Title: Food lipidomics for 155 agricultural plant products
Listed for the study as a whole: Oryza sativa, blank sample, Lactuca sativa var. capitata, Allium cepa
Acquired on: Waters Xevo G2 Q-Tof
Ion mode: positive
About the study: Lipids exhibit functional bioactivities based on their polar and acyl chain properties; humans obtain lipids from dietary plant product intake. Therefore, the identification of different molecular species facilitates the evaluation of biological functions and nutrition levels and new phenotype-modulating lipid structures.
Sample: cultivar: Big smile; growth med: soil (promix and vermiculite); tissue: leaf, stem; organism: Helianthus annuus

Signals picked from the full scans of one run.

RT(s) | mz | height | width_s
520 | 709.727 | 5.5e2 | 6
520 | 903.811 | 9.8e2 | 7
520 | 395.368 | 7.0e2 | 8
520 | 864.795 | 4.3e2 | 6
521 | 169.138 | 5.1e2 | 10
521 | 718.539 | 6.5e2 | 3
522 | 893.541 | 9.8e2 | 7
522 | 391.285 | 1.4e3 | 14
522 | 863.785 | 1.2e3 | 6
522 | 967.855 | 3.4e2 | 3
522 | 902.834 | 7.9e2 | 2
522 | 713.482 | 7.7e2 | 4
522 | 718.523 | 4.7e2 | 7
522 | 599.497 | 3.3e2 | 1
523 | 190.958 | 7.6e2 | 2
523 | 782.563 | 5.8e2 | 8
523 | 780.550 | 4.5e2 | 4
523 | 1061.866 | 4.5e2 | 5
523 | 706.657 | 3.2e2 | 2
523 | 758.562 | 9.6e2 | 3
523 | 149.935 | 8.0e2 | 7
523 | 705.635 | 7.6e2 | 5
523 | 671.442 | 4.4e2 | 1
523 | 757.556 | 7.5e2 | 1
523 | 111.092 | 5.7e2 | 5
523 | 889.740 | 3.4e2 | 5
523 | 207.160 | 3.3e2 | 2
524 | 688.491 | 9.3e2 | 5
524 | 188.960 | 7.9e2 | 11
524 | 575.501 | 6.8e2 | 10
524 | 139.122 | 3.5e2 | 3
524 | 825.769 | 1.4e3 | 5
524 | 171.150 | 4.7e2 | 3
524 | 907.503 | 4.6e2 | 3
524 | 938.813 | 1.5e3 | 5
524 | 712.489 | 1.2e3 | 27
524 | 705.645 | 6.8e2 | 2
524 | 759.574 | 4.7e2 | 3
524 | 710.466 | 3.2e2 | 2
525 | 409.378 | 1.4e3 | 3
525 | 964.779 | 7.0e2 | 3
525 | 874.752 | 6.1e2 | 2
525 | 888.806 | 6.0e2 | 3
525 | 712.683 | 4.2e2 | 3
525 | 671.454 | 3.2e2 | 2
525 | 167.034 | 4.8e2 | 3
525 | 118.087 | 4.0e2 | 5
525 | 872.580 | 1.1e3 | 5
525 | 695.460 | 7.3e2 | 9
525 | 826.778 | 5.4e2 | 2
525 | 894.554 | 4.8e2 | 2
525 | 780.545 | 4.7e2 | 1
525 | 599.500 | 3.3e2 | 3
525 | 1062.882 | 3.3e2 | 4
526 | 716.516 | 7.9e2 | 15
526 | 696.477 | 4.6e2 | 3
526 | 673.485 | 4.3e2 | 4
526 | 1063.899 | 3.7e2 | 4
526 | 409.385 | 1.1e3 | 2
526 | 888.793 | 6.9e2 | 3
526 | 964.826 | 6.8e2 | 2
526 | 874.775 | 4.8e2 | 3
526 | 872.656 | 3.7e2 | 3
526 | 757.544 | 3.5e2 | 4
526 | 965.824 | 6.7e2 | 3
526 | 1278.353 | 3.6e2 | 1
526 | 170.127 | 1.3e3 | 2
526 | 893.525 | 6.1e2 | 3
526 | 954.838 | 5.9e2 | 3
526 | 930.835 | 3.4e2 | 3
526 | 940.865 | 3.3e2 | 1
527 | 712.473 | 8.2e2 | 2
527 | 190.956 | 7.3e2 | 1
527 | 865.794 | 4.6e2 | 6
527 | 710.472 | 3.7e2 | 5
527 | 717.518 | 3.2e2 | 3
527 | 852.794 | 1.1e3 | 2
527 | 750.720 | 9.3e2 | 4
527 | 688.487 | 6.2e2 | 3
527 | 716.526 | 5.0e2 | 4
527 | 576.499 | 3.9e2 | 1
527 | 750.706 | 1.2e3 | 4
527 | 891.802 | 1.2e3 | 5
527 | 1005.877 | 4.9e2 | 1
527 | 167.037 | 4.4e2 | 2
527 | 383.357 | 4.3e2 | 3
527 | 994.853 | 3.6e2 | 4
528 | 969.863 | 1.4e3 | 3
528 | 391.286 | 1.1e3 | 3
528 | 891.817 | 9.3e2 | 2
528 | 1004.828 | 6.2e2 | 4
528 | 756.558 | 5.4e2 | 4
528 | 678.618 | 9.7e2 | 7
528 | 967.843 | 1.5e3 | 3
528 | 968.860 | 1.4e3 | 5
528 | 149.932 | 9.5e2 | 18
528 | 1020.852 | 8.5e2 | 2
528 | 966.857 | 5.1e2 | 2
528 | 756.536 | 4.5e2 | 3
528 | 692.511 | 4.2e2 | 2
528 | 952.839 | 4.1e2 | 4
529 | 575.507 | 7.3e2 | 3
529 | 1025.894 | 7.2e2 | 7
529 | 931.797 | 4.4e2 | 2
530 | 955.849 | 3.5e2 | 4
530 | 749.620 | 1.6e3 | 6
530 | 1063.916 | 1.4e3 | 5
530 | 1065.937 | 1.1e3 | 6
530 | 929.830 | 8.3e2 | 3
530 | 853.792 | 5.2e2 | 3
530 | 171.149 | 4.3e2 | 11
530 | 1114.768 | 3.9e2 | 4
530 | 1050.891 | 3.9e2 | 4
530 | 1005.863 | 7.6e2 | 3
530 | 931.771 | 7.3e2 | 4
530 | 1050.930 | 5.1e2 | 4
530 | 692.640 | 3.9e2 | 2
531 | 190.959 | 8.9e2 | 16
531 | 715.506 | 6.6e2 | 7
531 | 241.205 | 5.9e2 | 6
531 | 129.105 | 5.4e2 | 2
531 | 838.779 | 4.4e2 | 4
531 | 207.158 | 4.0e2 | 3
531 | 920.838 | 3.3e2 | 3
531 | 1048.896 | 3.3e2 | 3
531 | 1113.767 | 7.8e2 | 3
531 | 854.797 | 4.4e2 | 1
531 | 279.166 | 3.5e2 | 4
531 | 900.786 | 3.4e2 | 2
531 | 169.137 | 7.3e2 | 4
531 | 395.365 | 6.3e2 | 8
531 | 1049.902 | 5.9e2 | 3
531 | 965.818 | 3.5e2 | 2
532 | 1064.924 | 1.4e3 | 5
532 | 545.508 | 1.3e3 | 2
532 | 170.130 | 8.3e2 | 6
532 | 188.958 | 7.7e2 | 7
532 | 696.457 | 5.8e2 | 2
532 | 892.810 | 5.4e2 | 2
532 | 697.492 | 3.9e2 | 4
532 | 536.443 | 1.2e3 | 3
532 | 791.744 | 1.1e3 | 6
532 | 695.450 | 5.1e2 | 3
532 | 756.559 | 4.3e2 | 4
532 | 688.485 | 7.2e2 | 3
532 | 713.503 | 4.7e2 | 3
532 | 689.498 | 3.5e2 | 3
532 | 917.820 | 1.2e3 | 2
532 | 147.936 | 9.2e2 | 3
532 | 1065.920 | 6.6e2 | 3
532 | 691.616 | 6.3e2 | 6
532 | 831.770 | 5.5e2 | 3
532 | 832.781 | 5.5e2 | 3
532 | 546.503 | 4.1e2 | 3
532 | 1092.928 | 3.8e2 | 3
532 | 1020.889 | 3.3e2 | 1
533 | 149.028 | 7.4e2 | 6
533 | 1005.857 | 7.3e2 | 3
533 | 758.554 | 4.0e2 | 8
533 | 882.624 | 3.4e2 | 3
533 | 391.287 | 1.1e3 | 2
533 | 893.566 | 3.5e2 | 7
533 | 717.533 | 3.3e2 | 2
533 | 690.626 | 1.1e3 | 2
533 | 852.798 | 3.2e2 | 3
533 | 690.615 | 1.3e3 | 5
533 | 716.518 | 6.0e2 | 1
533 | 1048.915 | 4.2e2 | 4
533 | 279.160 | 3.6e2 | 4
533 | 383.364 | 3.5e2 | 2
534 | 674.480 | 4.1e2 | 2
534 | 894.557 | 3.8e2 | 7
534 | 710.476 | 3.2e2 | 3
534 | 881.764 | 7.8e2 | 5
534 | 691.516 | 7.0e2 | 3
534 | 792.744 | 5.2e2 | 4
534 | 183.150 | 4.5e2 | 4
534 | 872.576 | 7.2e2 | 7
535 | 575.497 | 5.1e2 | 4
536 | 992.881 | 8.2e2 | 4
536 | 879.800 | 6.8e2 | 5
536 | 882.776 | 6.3e2 | 2
536 | 536.425 | 1.6e3 | 5
536 | 917.834 | 1.6e3 | 5
536 | 905.836 | 6.5e2 | 3
536 | 338.345 | 5.1e2 | 3
536 | 219.171 | 4.1e2 | 3
537 | 139.124 | 3.6e2 | 3
537 | 945.864 | 4.5e2 | 7
537 | 599.500 | 3.6e2 | 2
537 | 994.868 | 1.4e3 | 2
537 | 718.635 | 4.8e2 | 2
537 | 839.784 | 4.7e2 | 2
537 | 689.487 | 4.7e2 | 4
538 | 756.546 | 6.9e2 | 4
538 | 890.035 | 6.0e2 | 2
538 | 947.803 | 4.0e2 | 2
538 | 865.805 | 3.3e2 | 3
538 | 943.840 | 1.0e3 | 6
538 | 944.865 | 6.6e2 | 3
